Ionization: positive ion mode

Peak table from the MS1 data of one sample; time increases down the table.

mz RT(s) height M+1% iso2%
132.345 22 2.5e4 - -
158.129 22 2.1e4 - -
129.065 22 7.4e3 - -
348.073 23 2.8e4 10 -
584.168 23 2.8e4 19 11
332.099 23 2.2e4 - -
146.117 23 2.0e4 - -
274.093 23 1.9e4 - -
568.193 23 1.8e4 17 -
171.151 23 1.1e4 - -
326.960 23 6.4e3 - -
172.108 23 4.4e3 - -
235.093 23 4.3e3 - -
244.082 23 2.7e4 - -
228.981 23 2.6e4 - -
102.091 23 2.3e4 - -
317.196 23 2.0e4 - -
260.053 23 1.1e4 - -
138.055 23 1.0e4 - -
260.172 23 9.0e3 - -
70.064 23 6.2e3 - -
213.002 23 5.1e3 - -
422.111 23 4.8e3 - -
415.052 23 1.1e4 - -
409.017 23 1.1e4 - -
517.268 23 9.4e3 - -
369.253 23 8.1e3 - -
547.291 23 7.2e3 - -
374.223 23 6.8e3 - -
177.007 23 6.2e3 - -
330.065 23 5.4e3 - -
469.002 23 5.4e3 - -
441.043 23 4.8e3 - -
345.216 23 4.7e3 - -
293.117 23 4.6e3 - -
366.145 23 4.5e3 - -
587.169 23 4.1e3 - -
327.071 24 3.1e4 11 -
403.090 24 2.9e4 14 -
158.028 24 2.8e4 - -
431.048 24 2.3e4 - -
194.050 24 2.2e4 8 -
150.077 24 2.0e4 - -
146.026 24 1.9e4 - -
112.050 24 1.3e4 - -
173.092 24 1.1e4 - -
188.129 24 1.1e4 - -
245.115 24 1.1e4 - -
136.061 24 1.0e4 - -
231.098 24 9.2e3 - -
375.223 24 8.8e3 18 -
362.015 24 8.6e3 - -
325.054 24 7.9e3 - -
187.109 24 7.8e3 - -
139.086 24 7.7e3 - -
186.111 24 7.6e3 - -
346.042 24 7.2e3 - -
238.039 24 7.0e3 - -
374.217 24 6.9e3 - -
324.060 24 6.3e3 - -
334.123 24 6.0e3 - -
413.035 24 5.9e3 - -
357.081 24 5.8e3 - -
405.203 24 5.6e3 - -
100.020 24 5.3e3 - -
365.026 24 4.5e3 - -
316.104 24 4.3e3 - -
332.889 24 4.3e3 - -
315.062 24 4.3e3 - -
390.083 24 4.2e3 - -
320.111 24 4.1e3 - -
201.033 24 4.0e3 - -
387.196 24 3.9e3 - -
272.173 24 3.9e3 - -
189.125 24 1.0e4 - -
341.051 24 6.5e3 - -
275.936 24 6.3e3 - -
234.908 24 5.0e3 - -
192.160 24 4.5e3 - -
381.015 24 4.2e3 - -
378.120 24 3.9e3 - -
205.100 24 1.4e4 - -
175.255 25 1.1e4 - -
254.011 25 6.8e3 - -
161.980 26 9.3e3 - -
368.931 26 4.3e3 - -
147.113 26 8.4e3 - -
204.997 26 7.0e3 - -
406.882 26 4.5e3 - -
228.978 27 7.1e3 - -
316.997 27 5.3e3 - -
136.932 27 2.6e4 - -
248.962 27 5.5e3 - -
193.931 27 8.2e3 - -
431.047 28 1.3e4 15 12
169.037 28 7.1e3 - -
179.990 28 4.7e3 - -
285.007 28 4.4e3 - -
270.955 28 1.9e4 - -
306.998 28 1.0e4 - -
172.976 28 8.1e3 - -
218.983 29 1.4e4 - -
313.019 29 7.0e3 - -
297.995 29 4.2e3 - -
232.013 29 6.1e3 - -
195.969 30 1.8e4 - -
236.073 30 1.1e4 - -
141.958 31 1.8e4 - -
110.009 31 1.5e4 - -
128.951 31 1.3e4 - -
128.019 31 8.8e3 - -
159.969 31 4.2e3 - -
97.991 31 3.0e4 - -
141.001 31 2.0e4 - -
131.087 31 1.4e4 - -
151.033 31 7.2e3 - -
202.038 32 1.9e4 - -
160.134 32 9.6e3 - -
205.100 32 1.6e4 - -
222.040 32 1.1e4 - -
181.010 32 8.4e3 - -
283.034 32 8.3e3 - -
329.030 32 5.6e3 - -
207.986 32 5.2e3 - -
398.927 32 4.7e3 - -
280.092 32 4.2e3 - -
327.067 33 3.1e4 12 -
192.009 33 2.1e4 - -
431.040 33 1.9e4 - -
210.019 33 1.7e4 - -
189.124 33 1.4e4 - -
331.044 33 1.3e4 - -
269.072 33 1.2e4 - -
150.981 33 1.1e4 - -
186.112 33 1.1e4 - -
96.008 33 8.7e3 - -
209.055 33 8.1e3 - -
368.989 33 6.7e3 - -
392.128 33 5.8e3 - -
346.039 33 5.4e3 - -
211.107 33 5.2e3 - -
380.998 33 5.2e3 - -
177.547 33 4.7e3 - -
246.064 33 4.2e3 - -
112.050 33 2.2e4 - -
319.008 33 1.5e4 - -
324.059 33 1.4e4 - -
375.011 33 6.1e3 22 -
415.046 33 5.4e3 20 -
192.158 33 4.1e3 - -
362.008 33 4.1e3 - -
110.012 33 2.8e4 - -
170.013 33 2.1e4 - -
128.986 33 1.7e4 - -
262.130 33 1.0e4 - -
173.012 33 6.7e3 - -
141.004 33 5.6e3 - -
304.959 33 5.3e3 - -
244.971 33 4.8e3 - -
223.008 33 4.2e3 - -
237.027 34 3.1e4 - -
201.007 34 3.1e4 - -
226.961 34 2.9e4 - -
113.964 34 2.6e4 6 -
152.003 34 2.6e4 5 -
110.976 34 2.2e4 - -
136.025 34 1.6e4 - -
309.049 34 1.6e4 9 -
297.013 34 1.4e4 - -
252.988 34 9.7e3 - -
154.035 34 5.7e3 - -
316.989 34 4.5e3 - -
343.022 34 4.4e3 - -
210.982 34 4.2e3 - -
188.022 34 1.7e4 - -
346.996 34 1.2e4 - -
172.043 34 3.9e3 - -
279.092 34 6.0e3 - -
337.055 34 1.9e4 - -
234.012 34 1.2e4 - -
285.981 34 9.8e3 - -
96.044 34 8.0e3 - -
302.968 34 5.1e3 - -
406.141 34 4.1e3 - -
87.027 35 8.6e3 - -
249.046 35 5.1e3 - -
286.148 35 4.8e3 - -
265.023 35 3.2e4 - -
313.052 35 1.2e4 - -
422.018 35 5.2e3 - -
308.066 35 5.0e3 - -
286.151 35 4.0e3 - -
300.009 35 9.6e3 - -
160.029 35 8.4e3 - -
317.537 35 6.4e3 - -
460.079 35 5.3e3 29 -
298.505 35 4.3e3 - -
340.013 35 4.2e3 - -
193.003 36 2.9e4 - -
120.020 36 1.2e4 7 -
401.060 36 8.9e3 - -
288.028 36 7.1e3 - -
206.020 36 5.8e3 - -
410.000 36 4.6e3 - -
208.977 36 4.4e3 - -
205.021 36 2.9e4 - -
156.020 36 1.5e4 14 -
295.061 36 1.4e4 20 -
138.671 36 1.4e4 - -
236.970 36 1.1e4 - -
292.000 36 1.0e4 21 -
341.058 36 9.5e3 30 19
108.514 36 8.6e3 - -
94.040 36 7.4e3 - -
327.003 36 6.7e3 - -
216.020 36 5.3e3 - -
256.990 36 4.9e3 - -
138.782 36 4.4e3 - -
237.989 36 1.9e4 - -
117.520 36 1.0e4 - -
239.006 36 5.7e3 - -
88.001 36 4.8e3 - -
139.988 36 4.1e3 - -
97.006 36 3.9e3 - -
277.025 37 4.0e3 - -
166.073 37 1.9e4 - -
258.107 38 4.2e3 - -
214.918 38 6.1e3 - -
258.946 38 4.5e3 - -
218.980 38 3.9e3 - -
110.008 38 1.7e4 - -
236.073 38 1.1e4 - -
229.155 38 6.9e3 - -
154.991 38 4.2e3 - -
236.070 39 1.1e4 - -
298.039 39 4.6e3 - -
281.017 40 5.0e3 - -
281.020 40 5.0e3 - -
343.025 41 3.4e4 11 -
232.013 41 1.9e4 - -
172.015 41 1.8e4 15 -
288.962 41 1.6e4 - -
250.025 41 1.1e4 11 -
338.040 41 1.1e4 - -
418.001 41 1.0e4 11 -
361.031 41 9.6e3 16 -
293.017 41 8.8e3 - -
455.948 41 8.7e3 - -
255.006 41 8.1e3 - -
270.027 41 7.9e3 - -
125.517 41 7.4e3 - -
135.029 41 6.8e3 - -
389.026 41 5.5e3 - -
237.995 41 5.3e3 - -
265.973 41 5.1e3 - -
116.512 41 4.9e3 - -
252.968 41 4.8e3 - -
253.981 41 4.2e3 - -
216.035 41 4.1e3 - -
366.035 41 1.9e4 18 -
510.010 41 1.6e4 17 -
449.072 41 1.6e4 23 -
297.039 41 1.6e4 - -
153.330 41 1.5e4 - -
273.041 41 1.1e4 - -
84.044 41 1.1e4 - -
487.018 41 1.0e4 - -
472.061 41 1.0e4 18 -
181.021 41 1.0e4 15 -
221.014 41 9.7e3 18 -
227.035 41 8.5e3 - -
209.023 41 8.5e3 11 -
229.976 41 7.7e3 - -
426.082 41 7.5e3 31 -
494.035 41 7.0e3 46 20
278.020 41 7.0e3 - -
327.065 41 6.8e3 - -
336.001 41 6.6e3 - -
258.031 41 6.4e3 - -
358.993 41 6.1e3 - -
315.049 41 5.6e3 - -
395.014 41 5.5e3 - -
116.510 41 5.3e3 - -
121.991 41 5.3e3 - -
140.000 41 5.2e3 - -
239.050 41 4.8e3 - -
313.016 41 4.7e3 - -
163.017 41 4.1e3 - -
269.529 41 1.1e4 - -
167.997 41 9.6e3 - -
455.954 41 8.0e3 20 -
241.156 41 8.0e3 - -
198.025 41 6.7e3 24 57
257.059 41 6.1e3 - -
262.044 41 4.1e3 - -
241.153 42 8.1e3 14 -
306.996 42 5.4e3 - -
296.029 42 4.5e3 - -
91.018 42 3.9e3 - -
174.992 43 1.0e4 - -
128.951 43 1.5e4 - -
154.991 45 5.0e3 - -
139.018 45 4.4e3 - -
167.013 45 4.3e3 - -
203.034 45 4.0e3 - -
159.968 46 9.2e3 - -
79.018 46 4.6e3 - -
236.070 46 1.4e4 - -
218.151 47 5.4e3 - -
118.123 47 4.6e3 - -
188.037 47 8.3e3 - -
171.535 48 2.3e4 13 -
380.996 48 1.0e4 12 -
180.541 48 5.1e3 - -
162.529 48 1.9e4 14 -
313.051 48 1.7e4 22 16
196.986 48 8.1e3 - -
210.019 48 7.9e3 - -
412.980 48 4.9e3 - -
346.018 48 1.1e4 - -
181.025 48 5.3e3 - -
264.051 49 1.5e4 23 -
192.008 49 9.6e3 - -
364.063 49 9.0e3 - -
347.038 49 8.3e3 - -
203.008 49 1.4e4 - -
203.150 49 6.9e3 - -
405.057 50 7.5e3 30 -
213.123 50 5.2e3 - -
573.096 50 6.5e3 27 -
527.091 50 6.2e3 22 -
708.164 50 6.3e3 32 -
453.154 50 5.9e3 24 -
483.077 50 4.5e3 - -
283.024 51 1.5e4 - -
562.067 51 8.8e3 33 -
510.101 51 6.0e3 54 -
746.110 51 5.7e3 30 -
280.092 51 5.7e3 - -
226.046 51 4.7e3 - -
451.572 51 4.6e3 45 -
118.066 51 3.0e4 - -
683.118 51 8.9e3 - -
645.172 51 7.7e3 - -
448.122 51 6.2e3 - -
342.062 51 4.3e3 33 -
121.065 51 2.3e4 9 -
250.054 51 9.0e3 - -
220.029 51 8.3e3 - -
109.065 51 8.2e3 - -
103.055 51 7.9e3 - -
117.057 51 7.3e3 - -
499.072 51 6.6e3 33 -
620.118 51 5.6e3 33 -
107.049 51 5.5e3 - -
583.088 51 3.9e3 - -
282.006 51 3.9e3 - -
317.998 51 1.5e4 13 5
77.039 51 7.2e3 - -
485.054 51 4.1e3 - -
349.986 52 5.4e3 - -
261.054 52 5.0e3 18 -
615.209 52 1.4e4 22 5
248.149 52 1.8e4 12 -
327.031 53 8.2e3 - -
137.047 53 3.3e4 - -
279.092 53 6.7e3 - -
170.012 53 4.7e3 - -
351.122 54 1.0e4 20 -
301.144 54 1.6e4 - -
432.237 54 1.6e4 19 -
319.153 54 1.0e4 - -
470.184 54 6.1e3 21 -
233.043 54 5.8e3 - -
344.059 54 5.0e3 - -
364.137 54 4.5e3 18 -
189.007 55 1.6e4 - -
347.149 55 1.2e4 22 4
399.111 55 8.3e3 18 -
200.076 55 5.8e3 - -
322.076 55 5.3e3 - -
272.960 55 4.0e3 - -
275.094 55 4.3e3 - -
236.073 56 1.6e4 - -
255.942 57 5.0e3 - -
203.034 57 4.3e3 - -
298.042 57 6.0e3 - -
255.945 57 4.6e3 - -
176.038 57 2.5e4 7 -
318.017 59 4.0e3 - -
399.113 59 2.9e4 - -
454.215 59 1.6e4 22 -
364.138 59 1.4e4 13 -
416.260 59 1.2e4 32 20
200.077 59 1.2e4 21 15
331.172 59 9.8e3 29 20
385.667 59 7.7e3 - -
623.257 59 7.1e3 31 15
360.180 59 6.9e3 - -
320.117 59 5.8e3 - -
